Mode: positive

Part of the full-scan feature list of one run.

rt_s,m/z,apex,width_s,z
3,101.044,2.0e0,4,-
4,117.935,1.2e1,8,-
6,128.032,4.1e0,3,-
7,102.095,9.1e0,3,-
7,102.016,7.5e0,3,-
7,117.939,1.9e1,8,-
8,118.942,5.1e0,5,-
9,101.052,3.0e0,6,-
9,114.958,4.1e0,3,-
11,186.962,2.6e1,7,-
12,128.955,3.2e1,6,-
12,130.967,3.1e1,3,-
12,115.964,5.1e0,3,-
12,129.039,4.1e0,6,-
13,118.948,6.1e0,5,-
13,147.942,3.0e0,5,-
13,116.978,3.0e0,4,-
14,143.962,1.9e1,23,-
15,100.927,2.0e0,2,-
15,115.969,5.1e0,7,-
15,139.048,2.0e0,5,-
16,142.962,1.0e1,3,-
16,178.998,2.0e0,6,-
17,137.960,4.1e0,4,-
18,105.971,2.0e0,5,-
18,101.955,3.0e0,5,-
19,186.966,2.2e1,3,-
19,111.961,3.0e0,7,-
22,179.065,2.0e0,7,-
22,158.006,7.1e0,3,-
23,128.956,3.6e1,15,-
23,111.024,6.1e0,4,-
23,100.936,5.1e0,5,-
23,130.972,3.5e1,10,-
24,145.934,2.2e1,5,-
25,154.971,6.1e0,2,-
25,163.935,4.1e0,9,-
26,145.929,1.5e1,4,-
26,130.007,5.1e0,6,-
27,155.002,8.1e0,4,-
